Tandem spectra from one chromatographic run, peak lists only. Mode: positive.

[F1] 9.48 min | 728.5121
337.252/100
339.268/45
338.257/25
184.062/16
392.267/15
587.500/12
294.299/12
263.221/10
307.282/8
393.280/8
340.275/7
588.500/7
95.080/7
306.259/6
135.107/6
93.065/5
155.003/5
589.520/5
109.097/5
390.249/4
591.535/4
308.276/4
394.262/4
265.237/4
365.277/3
107.084/3
341.273/3
212.226/3
96.095/3
133.095/3
149.124/3
368.292/3
247.254/3
366.283/3
611.176/3
185.067/3

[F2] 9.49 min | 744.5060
184.063/100
603.495/59
604.498/39
605.501/27
185.066/9
306.261/8
293.191/8
606.516/7
123.110/7
266.243/5
95.083/5
109.096/4
319.241/4
107.083/4
96.088/4
601.475/4
742.515/4
683.426/4
175.006/4
103.066/4
604.369/3
91.052/3
127.947/3
604.563/3
605.297/3
105.072/3
337.251/3
607.522/3
149.152/3
482.290/3
245.218/3
264.222/3
308.271/3
193.111/3
682.436/3
301.148/3

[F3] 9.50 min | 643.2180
643.217/100
375.123/7
623.243/5
318.839/5
155.017/5
111.108/4
201.025/4
393.184/4
477.944/4
622.237/4
167.018/4
331.056/4
161.044/4
464.264/4
222.053/4
268.097/4
318.991/4
275.064/4
177.144/4
641.380/4
268.974/4
301.119/4
303.982/4
346.127/4
384.129/4
432.096/4
609.181/4
282.249/3
295.090/3
299.789/3
184.054/3
239.029/3
418.272/3
641.622/3
396.178/3
264.232/3

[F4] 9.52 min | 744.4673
184.054/100
603.466/89
604.466/38
605.473/27
186.058/9
123.104/9
506.305/8
263.204/6
109.089/6
185.059/6
127.103/6
163.130/6
121.089/6
267.237/6
279.233/5
605.406/5
125.081/5
306.245/5
606.484/5
133.090/5
249.229/5
308.258/5
643.223/4
112.856/4
137.120/4
339.309/4
369.331/4
307.095/4
441.204/4
293.235/4
415.120/4
508.316/4
563.410/4
161.119/4
111.068/4
147.107/4

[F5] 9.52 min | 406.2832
184.053/100
264.239/45
360.281/18
265.244/16
124.986/10
185.061/9
133.088/8
162.997/7
96.071/6
166.043/6
198.979/6
189.014/6
158.980/5
271.044/5
191.011/5
136.985/4
107.077/4
399.965/4
143.064/4
285.177/4
325.148/4
112.989/4
263.211/4
184.906/4
263.248/4
315.074/4
149.118/4
183.017/4
267.252/4
151.000/3
174.934/3
174.876/3
184.974/3
179.019/3
181.030/3
283.241/3

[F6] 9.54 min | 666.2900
621.238/100
622.240/43
621.963/14
433.105/12
565.178/11
253.108/10
434.098/9
184.050/9
623.244/9
517.033/8
426.117/8
621.709/8
96.036/7
506.342/7
407.200/7
447.400/6
109.039/6
528.092/6
621.371/6
357.107/6
457.938/6
227.170/6
374.971/6
443.203/6
463.437/6
270.047/6
225.030/5
292.052/5
341.652/5
464.782/5
323.183/5
355.184/5
135.104/5
201.017/5
339.182/5
619.125/5

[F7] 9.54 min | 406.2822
184.054/100
264.240/86
265.241/15
185.057/15
124.986/15
166.043/11
406.280/9
170.862/9
145.003/8
227.028/8
116.967/7
202.999/7
360.231/7
93.060/7
297.152/7
169.061/7
178.958/6
293.957/6
158.979/6
192.027/6
189.016/6
240.072/6
363.167/6
175.961/6
235.105/6
391.243/6
123.130/6
130.987/6
181.040/6
312.974/6
363.858/6
104.093/6
156.997/6
167.983/6
154.007/6
197.038/6

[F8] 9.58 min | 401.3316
401.330/100
271.198/28
161.128/22
175.107/22
173.126/22
133.102/22
147.114/18
365.310/18
383.320/16
229.154/15
135.120/15
159.117/15
219.205/15
213.161/14
121.101/14
95.083/13
107.045/13
160.116/13
157.097/13
107.085/12
145.102/12
203.172/12
227.172/11
137.094/11
189.154/11
247.920/10
187.146/10
367.309/10
126.068/10
208.816/10
176.108/10
311.256/10
269.212/9
239.176/9
105.069/9
119.087/9

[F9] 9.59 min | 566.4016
425.385/100
426.392/27
394.397/19
155.009/14
216.057/14
427.400/13
425.459/11
313.311/9
98.985/8
209.003/8
459.256/8
174.994/8
257.998/8
145.114/8
186.978/7
174.022/7
173.019/7
109.099/7
269.082/7
352.697/7
394.481/7
158.002/7
332.326/7
256.051/7
265.267/7
402.448/7
419.263/7
125.054/7
179.177/7
289.156/7
427.317/7
523.285/7
93.068/7
237.065/7
138.134/6
150.133/6

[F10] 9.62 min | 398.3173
184.062/100
383.310/92
124.997/80
264.249/73
147.110/68
275.217/65
175.103/64
177.119/62
117.955/58
145.094/58
163.104/54
109.096/49
143.077/46
133.093/46
159.110/45
93.071/42
271.221/42
339.198/42
174.989/40
90.964/38
341.263/38
231.164/36
93.046/36
169.091/35
249.062/35
161.120/34
175.146/34
98.981/34
109.059/34
173.132/33
253.187/33
356.916/33
131.972/32
159.089/32
161.092/32
147.076/32

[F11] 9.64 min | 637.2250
581.170/100
393.036/42
637.224/36
336.982/35
525.114/35
582.173/33
526.117/14
147.100/10
394.040/8
469.060/8
239.019/7
583.175/7
337.985/4
295.073/4
162.996/3
413.000/2
264.231/2

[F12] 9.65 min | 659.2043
659.204/100
391.115/4
583.171/4
204.061/2
184.049/2
215.035/2
587.775/2
339.226/1
393.037/1
584.162/1
223.956/1
187.063/1
148.108/1
337.116/1
630.112/1
193.105/1
223.071/1
131.972/1
201.097/1
296.160/1
384.140/1
456.204/1
637.219/1
426.930/1
657.353/1
283.140/1
336.974/1
328.155/1
323.223/1
259.149/1
292.266/1
321.164/1
395.047/1
161.113/1
198.952/1
267.234/1

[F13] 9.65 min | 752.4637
184.052/100
361.228/60
362.231/49
118.073/40
203.154/24
392.250/19
114.080/18
613.474/16
185.057/15
578.447/14
330.246/13
389.256/13
577.448/12
611.467/11
186.112/11
614.476/11
269.193/11
502.271/10
131.069/10
363.237/10
145.083/10
147.098/10
307.256/10
109.088/9
119.072/9
124.986/9
154.992/9
135.102/9
143.071/9
187.128/9
613.411/9
120.952/8
186.056/8
287.199/8
707.414/7
295.281/7

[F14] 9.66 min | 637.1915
581.139/100
393.017/39
525.086/36
336.964/33
637.190/31
582.141/25
526.088/10
469.033/8
147.092/8
239.004/6
394.020/6
583.142/5
337.965/4
527.091/2
295.057/2

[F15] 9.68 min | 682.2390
582.141/100
638.194/57
581.137/53
526.088/35
637.189/33
583.144/32
639.193/29
393.015/19
525.085/19
336.963/16
394.019/14
527.089/7
640.201/6
584.149/5
147.092/5
337.970/5
581.202/5
296.060/5
148.097/4
528.083/4
240.004/4
470.036/4
469.031/3
338.971/3
471.052/3
141.044/3
297.058/3
316.227/2
336.842/2
538.919/2
639.014/2
298.237/2
254.938/2
471.516/2

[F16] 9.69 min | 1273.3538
637.182/100
581.130/38
638.184/33
582.133/10
639.188/7
525.078/3
583.135/3

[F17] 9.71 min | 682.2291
582.133/100
638.184/60
583.134/48
581.129/43
639.186/32
637.179/28
526.081/23
393.008/22
525.079/22
337.961/17
336.959/16
394.012/14
584.140/10
527.086/6
238.999/5
470.024/5
338.967/4
240.002/4
162.986/4
311.230/4
640.190/4
189.129/3
395.014/3
296.057/3
147.091/3
641.203/3
643.154/3
190.132/3
351.100/3
148.090/2
295.057/2
396.037/2
411.144/2
471.030/2
411.012/2
314.061/2

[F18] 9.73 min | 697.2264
659.181/100
581.149/26
660.185/22
637.203/16
582.156/9
525.095/8
638.204/7
393.024/6
336.969/4
147.092/4
639.203/3
184.046/3
526.102/2
583.154/2

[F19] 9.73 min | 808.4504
184.045/100
146.960/32
808.454/27
625.415/24
749.388/17
626.417/11
603.438/9
750.390/8
185.049/5
604.435/4
627.422/3
124.983/2
465.166/2
469.189/2
605.450/2
751.400/2

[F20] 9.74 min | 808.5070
184.057/100
146.969/46
625.458/31
808.506/29
749.438/27
626.460/14
603.481/12
750.442/9
604.480/6
185.061/5
627.466/4
751.444/3
627.401/3
164.980/3
605.485/2

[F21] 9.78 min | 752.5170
184.066/100
361.256/74
203.168/43
392.274/36
362.259/27
337.257/25
578.495/25
157.095/20
269.210/19
294.301/19
613.522/19
361.322/17
365.288/16
120.959/16
579.490/15
95.082/15
750.526/14
390.280/14
307.285/13
121.096/13
389.291/13
133.094/12
185.066/12
330.258/12
308.289/11
119.083/11
171.111/11
506.336/11
147.114/11
265.239/11
181.015/10
202.993/10
204.173/10
466.306/10
750.511/10
128.059/9

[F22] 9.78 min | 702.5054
313.258/100
339.273/96
184.064/85
659.252/54
660.261/32
390.256/31
364.243/30
563.511/28
121.095/21
239.230/21
340.276/19
266.272/19
308.275/18
561.500/18
173.125/18
314.261/18
562.492/18
292.286/15
279.259/13
564.508/13
265.242/12
95.082/12
248.046/12
257.242/12
155.003/12
93.067/11
335.202/11
611.193/11
109.099/11
482.216/11
169.186/10
125.131/10
253.051/10
562.540/10
662.271/10
137.130/10

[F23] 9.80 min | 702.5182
339.278/100
184.068/77
313.264/55
563.514/29
659.266/26
314.267/20
390.265/17
561.514/16
341.283/15
660.272/14
292.285/14
340.283/14
123.112/14
135.115/13
261.252/12
266.275/12
239.228/11
391.279/11
155.006/11
240.236/10
279.260/10
364.253/9
565.521/9
564.525/9
488.961/8
337.184/8
420.276/8
399.452/8
136.016/8
203.175/8
282.268/8
342.303/8
601.512/8
181.086/8
134.098/8
185.073/8

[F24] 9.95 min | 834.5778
184.070/100
146.980/21
651.519/19
777.450/16
776.579/15
653.530/12
776.498/12
834.583/11
653.583/11
652.585/10
185.074/9
341.298/9
775.508/7
653.457/7
773.489/6
207.999/6
133.064/6
275.194/6
186.164/6
603.524/6
652.517/5
652.527/5
151.114/5
650.504/5
777.535/5
649.498/5
159.117/5
774.502/5
129.054/5
832.559/5
778.446/4
149.095/4
307.106/4
328.200/4
524.225/4
186.074/4

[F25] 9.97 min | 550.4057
378.398/100
506.350/25
379.398/25
334.161/24
507.347/20
550.411/19
397.415/19
225.035/14
379.455/14
478.316/13
464.390/12
159.061/12
224.064/12
265.258/12
448.276/12
194.996/12
447.288/12
396.413/11
184.073/11
281.034/10
118.979/10
152.146/10
198.047/10
215.037/10
184.985/10
98.981/10
197.005/10
319.187/10
335.167/10
263.199/9
496.172/9
97.099/9
501.206/9
210.076/9
231.144/9
548.406/9

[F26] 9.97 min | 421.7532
163.012/100
184.068/76
170.991/72
185.005/53
124.998/43
334.160/32
142.995/29
167.034/29
253.066/29
140.982/27
174.985/26
166.056/26
198.997/26
187.002/23
200.046/22
121.099/22
193.047/22
190.995/21
165.018/19
141.000/19
181.019/19
257.996/19
238.076/18
154.993/18
335.165/18
200.010/16
249.111/16
276.184/16
225.039/16
240.142/16
201.018/15
155.018/15
169.011/15
189.000/14
211.034/14
183.025/14

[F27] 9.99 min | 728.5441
337.269/100
339.284/60
338.270/50
392.286/31
184.073/17
307.293/15
340.283/14
109.101/13
294.313/10
587.529/9
308.298/8
589.545/8
149.129/8
135.116/7
337.342/7
591.520/6
306.274/6
365.296/5
153.126/5
119.086/5
155.008/5
161.131/5
133.098/5
163.149/5
124.998/5
340.314/4
175.148/4
292.295/4
203.177/4
305.278/4
151.148/4
464.296/4
590.550/4
97.102/4
393.286/4
364.277/4

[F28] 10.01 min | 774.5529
184.073/100
185.076/11
756.543/11
757.543/5
617.502/3
186.078/3
630.556/2
633.569/2
591.532/2

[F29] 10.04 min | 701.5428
184.071/100
339.283/19
313.266/11
563.530/9
185.075/6
124.998/4
701.539/4
561.508/4
390.267/3
659.261/3
364.250/3
340.284/3
135.121/2
275.057/2
266.278/2
98.982/2

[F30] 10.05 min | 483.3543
483.356/100
441.329/12
195.931/11
116.067/10
112.118/10
303.134/10
349.121/10
121.115/10
149.015/10
251.225/10
191.942/9
362.392/9
426.354/9
151.144/9
297.135/9
175.142/9
237.040/9
322.160/9
123.113/9
153.011/9
265.243/9
271.099/9
275.760/9
184.075/9
267.261/9
311.953/9
149.095/8
155.002/8
245.147/8
347.155/8
338.269/8
337.195/8
125.022/8
185.011/8
198.031/8
390.974/8

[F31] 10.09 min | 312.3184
312.319/100
284.284/11
310.300/6
158.154/6
123.120/5
166.982/5
116.109/4
137.132/4
256.260/4
121.099/4
271.161/4
100.078/4
130.125/4
215.257/4
172.172/3
95.083/3
142.118/3
186.924/3
165.097/3
200.191/3
203.109/3
212.096/3
232.992/3
102.088/3
186.180/3
285.300/3
97.971/2
225.039/2
255.204/2
292.285/2
310.690/2
150.024/2
237.158/2
187.928/2

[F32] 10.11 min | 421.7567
184.071/100
163.015/63
167.032/49
170.992/42
189.003/41
185.010/37
334.165/33
335.147/33
215.036/32
337.156/32
198.998/30
198.081/28
152.996/27
102.091/26
154.995/26
181.049/25
267.078/25
188.986/24
201.000/24
225.039/24
181.023/24
130.998/23
211.018/23
233.020/22
135.117/21
179.004/21
263.085/21
164.989/20
174.986/20
205.012/20
191.000/19
227.036/19
137.004/18
321.204/18
184.978/18
124.999/18

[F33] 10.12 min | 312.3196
312.320/100
130.120/14
116.106/10
284.282/9
144.137/7
256.260/5
131.124/5
174.996/5
102.090/4
296.183/4
267.140/4
80.871/4
129.068/3
239.884/3
97.062/3
258.766/3
170.024/3
240.772/3
103.097/3
240.109/3
124.086/3
138.970/3
145.139/3
163.146/3
237.955/3
310.311/3
158.153/3
299.204/3
229.056/3
287.986/3
172.078/3
272.153/3
303.712/3
204.943/3
176.061/3
205.023/3

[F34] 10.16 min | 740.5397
603.518/100
184.071/81
681.466/33
279.264/25
682.479/18
146.981/13
535.498/13
740.541/13
683.478/10
601.512/9
163.144/9
599.501/9
684.485/9
339.282/8
402.259/8
288.037/8
259.170/8
263.233/8
560.488/8
536.495/8
150.090/8
278.924/8
335.253/7
404.295/7
267.274/7
597.488/7
185.070/7
268.214/7
324.218/7
186.075/7
187.077/7
266.082/7
363.280/7
695.488/7
737.549/7
52.958/7

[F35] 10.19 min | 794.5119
184.071/100
611.452/36
735.440/18
612.453/13
185.074/13
794.513/12
736.443/11
613.462/5
737.452/5
146.980/4
655.551/3
186.075/3
125.000/3

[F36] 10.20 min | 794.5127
184.071/100
611.451/35
735.440/24
612.453/18
794.511/12
185.074/12
736.445/11
613.460/5
737.450/5
655.549/4
146.981/3
186.075/3
124.999/3
656.552/2
757.542/2

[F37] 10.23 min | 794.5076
184.070/100
611.447/43
735.436/31
612.451/20
794.506/11
736.438/11
185.073/9
146.980/8
655.546/7
613.459/6
186.075/4
737.448/3
656.554/2

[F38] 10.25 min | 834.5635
184.068/100
146.978/50
651.509/43
834.562/26
775.492/22
776.560/18
652.512/14
630.529/14
776.498/13
185.070/12
649.489/12
652.572/11
650.494/10
629.523/10
832.553/10
778.509/8
653.518/8
655.477/7
777.510/7
653.446/6
439.328/6
341.117/6
654.587/5
655.552/5
653.572/5
773.477/5
777.439/5
149.125/5
774.476/5
777.575/5
270.068/5
627.512/4
779.454/4
341.292/4
776.418/4
509.728/4

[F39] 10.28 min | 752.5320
184.069/100
361.261/47
185.070/18
363.275/12
392.279/10
135.115/10
157.098/10
362.265/10
294.303/9
613.533/9
615.478/8
307.288/7
611.509/7
577.500/7
750.362/7
269.214/7
707.475/7
189.160/7
573.462/6
159.110/6
749.569/6
171.111/6
365.288/6
389.292/6
186.073/6
578.505/6
330.267/6
504.332/6
109.098/6
264.264/5
149.128/5
393.293/5
161.128/5
203.172/5
551.482/5
105.069/5

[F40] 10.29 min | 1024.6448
264.262/100
520.491/87
521.493/37
283.271/21
265.263/19
502.484/15
184.076/14
252.256/14
204.081/13
490.482/11
1006.629/10
522.500/10
282.272/9
1007.635/9
266.277/8
682.539/7
185.017/7
749.477/7
184.099/7
844.577/7
504.490/7
366.018/6
808.556/6
1008.646/6
428.190/6
135.113/6
211.197/6
503.486/6
603.511/6
519.678/6
520.554/6
626.497/5
431.000/5
809.557/5
186.069/5
221.157/5

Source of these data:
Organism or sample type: Homo sapiens
Mass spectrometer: maXis
Run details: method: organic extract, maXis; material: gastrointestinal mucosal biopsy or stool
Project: Human dataset
Tags: Human, Gastrointestinal tract
MassIVE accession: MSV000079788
